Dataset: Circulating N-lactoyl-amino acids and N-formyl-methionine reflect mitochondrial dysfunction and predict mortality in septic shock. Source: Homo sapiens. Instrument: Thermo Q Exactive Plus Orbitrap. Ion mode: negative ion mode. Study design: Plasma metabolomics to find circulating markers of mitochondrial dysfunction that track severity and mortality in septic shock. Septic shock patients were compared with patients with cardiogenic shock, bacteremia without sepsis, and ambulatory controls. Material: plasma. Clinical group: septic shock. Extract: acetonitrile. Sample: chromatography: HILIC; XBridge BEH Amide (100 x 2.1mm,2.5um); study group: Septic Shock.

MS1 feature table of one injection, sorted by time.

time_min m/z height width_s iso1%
5.27 112.999 1.0e5 6 -
5.27 87.020 1.0e5 7 -
5.27 100.004 9.2e4 26 -
5.27 361.064 7.4e4 5 -
5.29 266.946 7.0e5 5 -
5.29 547.042 6.6e5 5 -
5.29 209.067 3.7e5 6 -
5.29 239.092 3.0e5 7 -
5.29 373.005 2.8e5 6 -
5.29 285.002 2.1e5 6 -
5.29 312.823 1.8e5 14 -
5.29 343.995 1.7e5 6 -
5.29 213.077 1.5e5 12 -
5.29 283.030 1.3e5 5 -
5.29 386.060 1.3e5 6 -
5.29 88.988 8.6e4 5 -
5.29 231.087 7.3e4 6 -
5.29 157.087 6.5e4 7 -
5.29 427.126 6.3e4 6 -
5.31 249.024 1.3e6 7 -
5.31 329.099 1.2e6 8 -
5.31 211.028 1.2e6 8 -
5.31 155.002 8.3e5 68 -
5.31 204.034 8.2e5 6 -
5.31 252.018 7.7e5 4 -
5.31 322.083 5.6e5 8 -
5.31 279.053 5.4e5 7 -
5.31 183.066 5.4e5 5 -
5.31 189.003 4.0e5 8 -
5.31 173.082 3.0e5 6 -
5.31 328.103 2.8e5 7 -
5.31 324.094 2.3e5 5 -
5.31 379.013 2.1e5 5 -
5.31 239.004 1.9e5 6 -
5.31 115.076 1.2e5 15 -
5.31 134.895 1.1e5 6 -
5.31 244.083 1.1e5 5 -
5.31 159.066 1.0e5 11 -
5.31 185.045 1.0e5 5 -
5.31 283.264 9.9e4 13 -
5.31 509.163 9.6e4 5 -
5.33 193.035 4.2e5 7 -
5.33 355.071 3.3e5 7 -
5.33 271.006 3.2e5 4 -
5.33 415.184 2.8e5 5 -
5.33 111.045 2.6e5 7 -
5.33 180.088 2.5e5 7 -
5.33 293.114 2.4e5 5 -
5.33 206.067 2.0e5 5 -
5.33 211.001 1.8e5 5 -
5.33 325.095 1.8e5 7 -
5.33 194.906 1.6e5 5 -
5.33 224.980 1.2e5 6 -
5.33 137.024 9.3e4 6 -
5.33 162.023 7.1e4 6 -
5.35 271.094 1.4e6 5 12
5.35 335.129 1.3e6 4 -
5.35 160.062 9.3e5 5 -
5.35 359.099 9.1e5 5 -
5.35 155.035 7.6e5 7 -
5.35 337.095 6.5e5 4 -
5.35 157.061 4.4e5 5 -
5.35 245.139 2.6e5 7 -
5.35 379.146 2.4e5 5 -
5.35 529.168 2.3e5 5 -
5.35 492.188 2.2e5 5 -
5.35 236.078 1.7e5 5 -
5.35 92.026 7.0e4 11 -
5.37 394.135 3.4e5 4 -
5.39 269.088 1.3e6 4 -
5.39 85.005 6.4e5 42 -
5.39 94.981 3.3e5 11 -
5.39 84.009 1.8e5 5 -
5.41 137.996 1.4e6 4 -
5.41 119.017 8.8e5 5 -
5.41 337.054 6.6e5 5 -
5.41 179.038 5.3e5 5 -
5.41 343.074 4.6e5 5 -
5.41 233.007 3.0e5 5 -
5.41 395.987 2.9e5 4 -
5.41 288.193 2.8e5 6 -
5.41 247.023 2.3e5 7 -
5.41 277.033 1.9e5 7 -
5.41 212.033 1.7e5 17 -
5.41 435.031 1.3e5 6 -
5.41 253.049 1.2e5 6 -
5.41 448.846 8.0e4 8 -
5.43 157.056 1.0e6 3 -
5.43 156.924 1.0e6 10 -
5.43 171.066 4.9e5 6 -
5.43 217.108 4.5e5 5 -
5.43 190.011 2.3e5 9 -
5.43 392.938 1.3e5 9 -
5.43 188.999 1.1e5 20 -
5.43 201.017 1.1e5 20 -
5.43 115.984 1.0e5 21 -
5.43 97.965 8.7e4 21 -
5.43 294.960 7.9e4 6 -
5.45 336.971 7.2e5 14 11
5.45 434.948 5.3e5 8 -
5.45 238.994 4.7e5 14 -
5.45 338.929 4.7e5 15 -
5.45 436.906 3.1e5 14 -
5.45 209.022 2.0e5 8 -
5.45 127.076 2.0e5 6 -
5.45 171.006 1.4e5 19 -
5.45 510.885 1.3e5 16 -
5.45 534.884 1.2e5 13 -
5.45 453.906 1.1e5 15 -
5.45 630.902 1.1e5 10 -
5.45 146.025 9.2e4 30 -
5.45 394.896 8.3e4 5 -
5.45 92.975 7.2e4 12 -
5.47 686.811 1.3e6 15 18
5.47 312.932 1.3e6 19 8
5.47 744.853 1.0e6 13 19
5.47 550.878 8.0e5 16 -
5.47 784.788 7.5e5 14 30
5.47 433.906 5.4e5 14 -
5.47 604.865 5.3e5 15 -
5.47 842.829 4.4e5 12 -
5.47 648.854 4.1e5 17 -
5.47 354.925 4.0e5 19 -
5.47 590.833 3.9e5 17 -
5.47 882.765 3.6e5 14 31
5.47 552.876 3.0e5 17 -
5.47 531.883 2.9e5 9 -
5.47 532.924 2.7e5 7 -
5.47 211.082 2.6e5 9 -
5.47 143.970 2.5e5 17 -
5.47 980.742 2.2e5 9 -
5.47 844.828 2.0e5 12 -
5.47 240.952 1.9e5 16 -
5.47 982.734 1.2e5 8 -
5.47 134.944 1.1e5 19 -
5.47 258.945 8.8e4 19 -
5.47 942.806 8.2e4 7 -
5.47 353.167 7.1e4 7 -
5.47 352.728 6.7e4 7 -
5.47 492.837 6.3e4 10 -
5.49 335.930 1.4e6 14 9
5.49 173.082 7.2e5 5 -
5.49 454.919 6.6e5 14 16
5.49 108.013 4.9e5 6 -
5.49 205.989 4.9e5 6 -
5.49 552.896 4.7e5 14 -
5.49 237.953 4.2e5 15 -
5.49 606.864 2.9e5 15 -
5.49 290.088 2.2e5 5 -
5.49 650.876 2.0e5 12 -
5.49 211.038 2.0e5 5 -
5.49 435.905 1.9e5 12 -
5.49 391.896 1.6e5 16 -
5.49 340.927 1.4e5 14 -
5.49 71.878 1.3e5 6 -
5.49 436.946 1.2e5 13 -
5.49 122.960 1.2e5 19 -
5.49 886.760 1.1e5 9 -
5.49 533.882 1.1e5 10 -
5.49 489.873 9.7e4 16 -
5.49 788.787 9.4e4 10 -
5.49 846.827 8.6e4 10 -
5.51 97.977 5.7e5 17 -
5.51 454.900 3.5e5 15 -
5.51 260.065 3.3e5 5 -
5.51 423.982 3.2e5 5 -
5.51 326.005 3.2e5 5 -
5.51 132.946 3.1e5 20 -
5.51 187.109 2.5e5 5 -
5.51 144.973 2.2e5 20 -
5.51 158.984 2.2e5 13 -
5.51 128.035 2.1e5 6 -
5.51 690.809 1.1e5 14 -
5.51 211.013 8.6e4 5 -
5.51 144.045 8.1e4 30 -
5.51 357.945 7.4e4 12 -
5.53 156.982 1.1e6 20 -
5.53 414.008 9.5e5 3 -
5.53 580.936 9.1e5 6 -
5.53 169.002 8.7e5 5 -
5.53 220.052 8.4e5 5 -
5.53 339.961 8.1e5 6 -
5.53 410.998 8.0e5 5 -
5.53 675.902 7.3e5 6 -
5.53 437.938 6.0e5 6 -
5.53 257.055 5.5e5 5 -
5.53 313.021 5.1e5 3 -
5.53 342.971 4.9e5 6 -
5.53 170.043 4.9e5 6 -
5.53 172.012 4.2e5 5 -
5.53 678.912 3.7e5 6 -
5.53 440.948 3.2e5 6 -
5.53 535.914 3.2e5 6 -
5.53 144.007 2.9e5 3 -
5.53 582.934 2.9e5 6 -
5.53 173.053 2.8e5 6 -
5.53 89.038 2.6e5 3 -
5.53 677.904 2.6e5 5 -
5.53 289.002 2.5e5 6 -
5.53 93.055 2.4e5 5 -
5.53 773.879 2.2e5 6 -
5.53 341.959 2.0e5 5 -
5.53 191.007 2.0e5 5 -
5.53 175.012 1.8e5 7 -
5.53 323.930 1.8e5 6 -
5.53 579.904 1.7e5 6 -
5.53 187.014 1.7e5 6 -
5.53 813.814 1.7e5 7 -
5.53 421.907 1.6e5 6 -
5.53 92.048 1.6e5 6 -
5.53 680.912 1.4e5 5 -
5.53 484.938 1.3e5 6 -
5.53 617.861 1.2e5 7 -
5.53 717.836 1.0e5 6 -
5.53 438.905 1.0e5 16 -
5.53 483.945 9.3e4 6 -
5.53 244.994 8.4e4 6 -
5.53 344.969 8.4e4 5 -
5.53 383.951 8.3e4 7 -
5.53 239.950 6.9e4 12 -
5.55 156.926 8.2e5 19 -
5.55 408.034 7.5e5 5 -
5.55 257.066 6.4e5 5 -
5.55 187.997 4.8e5 6 -
5.55 260.076 4.5e5 3 -
5.55 156.970 3.8e5 20 -
5.55 157.005 3.1e5 15 -
5.55 184.535 2.9e5 5 -
5.55 506.011 2.4e5 5 -
5.55 715.838 2.2e5 6 -
5.55 776.888 2.2e5 5 -
5.55 326.939 2.1e5 3 -
5.55 775.878 1.9e5 6 -
5.55 219.038 1.7e5 6 -
5.55 258.964 1.6e5 14 -
5.55 439.936 1.6e5 8 -
5.55 940.807 1.5e5 13 -
5.55 816.823 1.3e5 6 -
5.55 748.850 1.1e5 12 -
5.55 551.881 1.1e5 14 -
5.55 268.104 1.0e5 14 -
5.55 463.113 9.8e4 6 -
5.55 328.900 8.9e4 13 -
5.57 157.000 1.3e6 15 -
5.57 231.058 8.4e5 5 -
5.57 91.059 7.2e5 5 -
5.57 423.994 7.0e5 5 -
5.57 133.081 6.6e5 6 -
5.57 326.016 5.2e5 5 -
5.57 157.001 5.2e5 19 -
5.57 168.078 4.2e5 10 -
5.57 156.978 3.5e5 15 -
5.57 168.018 2.6e5 6 -
5.57 365.135 2.3e5 5 -
5.57 266.055 1.9e5 12 -
5.57 363.972 1.8e5 3 -
5.57 425.991 1.6e5 3 -
5.57 328.014 1.4e5 5 -
5.57 412.908 1.4e5 17 -
5.57 427.012 1.3e5 5 -
5.57 592.831 8.9e4 13 -
5.59 212.957 1.4e6 21 -
5.59 452.902 8.5e5 17 -
5.59 201.124 6.4e5 7 -
5.59 356.940 5.9e5 15 -
5.59 492.855 3.2e5 12 -
5.59 293.919 1.7e5 19 -
5.59 736.796 1.4e5 7 -
5.59 629.860 1.4e5 13 -
5.59 201.088 1.1e5 12 -
5.59 71.878 9.9e4 5 -
5.59 356.923 9.1e4 19 -
5.59 744.776 7.0e4 10 -
5.60 588.834 9.2e5 17 14
5.60 157.013 5.1e5 15 -
5.60 296.901 4.9e5 13 -
5.60 650.851 2.3e5 17 -
5.60 299.101 2.3e5 7 -
5.60 159.998 2.3e5 16 -
5.60 469.097 1.4e5 12 -
5.60 411.913 1.3e5 17 -
5.60 742.777 1.1e5 17 -
5.60 509.889 1.1e5 15 -
5.60 382.956 9.6e4 19 -
5.60 394.896 6.6e4 7 -
5.62 490.857 7.7e5 19 -
5.62 158.069 2.7e5 15 -
5.62 155.923 2.5e5 17 -
5.62 156.961 1.4e5 12 -
5.62 157.123 1.3e5 14 -
5.62 214.049 1.1e5 7 -
5.62 199.038 9.7e4 9 -
5.62 141.955 9.5e4 19 -
5.62 270.121 7.3e4 7 -
5.64 392.880 1.3e6 21 10
5.64 157.055 9.1e5 6 -
5.64 256.947 4.7e5 21 -
5.64 157.008 3.3e5 16 -
5.64 199.001 3.1e5 5 -
5.64 116.978 3.0e5 22 -
5.64 214.956 2.8e5 14 -
5.64 156.973 2.8e5 20 -
5.64 227.104 1.7e5 9 -
5.64 212.160 1.3e5 5 -
5.64 394.859 1.3e5 12 -
5.64 492.836 1.1e5 6 -
5.64 293.028 7.8e4 8 -
5.66 411.982 1.4e6 6 11
5.66 220.119 9.7e5 5 -
5.66 152.120 8.3e5 6 -
5.66 509.959 7.3e5 5 -
5.66 72.009 6.9e5 7 -
5.66 157.058 6.8e5 8 -
5.66 199.013 5.6e5 6 -
5.66 146.082 5.0e5 5 -
5.66 253.984 4.3e5 7 -
5.66 327.153 3.8e5 6 -
5.66 351.961 3.6e5 6 -
5.66 218.007 3.5e5 7 -
5.66 280.947 3.5e5 5 -
5.66 607.936 3.1e5 5 -
5.66 173.093 2.7e5 7 -
5.66 511.957 2.0e5 5 -
5.66 287.076 1.9e5 5 -
5.66 449.938 1.8e5 6 -
5.66 119.048 1.8e5 5 -
5.66 265.075 1.4e5 10 -
5.66 318.096 1.4e5 5 -
5.66 287.065 1.3e5 5 -
5.66 203.104 1.2e5 7 -
5.66 233.007 1.1e5 9 -
5.66 180.067 8.8e4 6 -
5.66 249.049 8.3e4 5 -
5.66 149.055 7.4e4 7 -
5.66 84.029 7.3e4 8 -
5.68 145.014 1.1e6 6 -
5.68 179.038 8.4e5 9 -
5.68 246.039 7.5e5 6 13
5.68 182.970 6.6e5 5 -
5.68 156.007 4.4e5 7 -
5.68 174.017 2.3e5 7 -
5.68 304.134 2.0e5 6 -
5.68 296.882 1.2e5 9 -
5.68 267.090 1.2e5 9 -
5.68 162.049 1.2e5 7 -
5.68 256.086 1.1e5 6 -
5.68 205.072 8.9e4 5 -
5.68 786.765 7.8e4 6 -
5.70 119.017 1.5e6 9 -
5.70 252.893 4.5e5 9 -
5.70 298.114 3.6e5 6 -
5.70 225.028 3.3e5 5 -
5.70 350.869 2.5e5 9 -
5.70 196.926 2.3e5 9 -
5.70 160.949 2.2e5 9 -
5.70 254.891 1.1e5 8 -
5.70 546.824 6.6e4 7 -
5.70 217.012 6.3e4 5 -
5.72 113.024 8.3e5 10 -
5.72 103.040 6.2e5 22 -
5.72 182.032 4.0e5 5 -
5.72 116.960 3.0e5 8 -
5.72 221.031 2.5e5 6 -
5.72 236.861 2.4e5 6 -
5.72 94.981 2.3e5 7 -
5.72 85.030 2.3e5 6 -
5.72 118.041 2.3e5 9 -
5.72 254.053 1.8e5 5 -
5.72 215.015 8.6e4 7 -
5.74 311.098 3.9e5 6 -
5.74 157.050 3.5e5 3 -
5.74 143.035 1.9e5 12 -
5.74 197.093 9.2e4 6 -
5.74 102.020 9.0e4 8 -
5.74 129.019 8.4e4 12 -
5.74 92.026 8.0e4 14 -
5.76 196.020 1.0e6 3 -
5.76 173.053 9.6e5 3 -
5.76 114.017 7.1e5 5 -
5.76 262.955 6.2e5 3 -
5.78 566.043 1.4e6 5 -
5.78 171.028 1.2e6 30 -
5.78 404.043 1.2e6 3 -
5.78 240.038 9.6e5 5 -
5.78 590.968 9.5e5 8 -
5.78 524.996 8.3e5 7 -
5.78 648.047 7.8e5 6 -
5.78 508.964 7.5e5 7 -
5.78 140.993 6.7e5 15 -
5.78 664.983 5.8e5 7 -
5.78 364.060 4.3e5 6 -
5.78 730.049 4.1e5 8 -
5.78 568.049 3.8e5 7 -
5.78 446.063 3.7e5 5 -
5.78 385.985 2.8e5 5 -
5.78 442.029 2.7e5 6 -
5.78 124.998 2.1e5 5 -
5.80 813.016 8.8e5 7 -
5.80 141.005 7.7e5 22 -
5.80 145.050 7.5e5 5 -
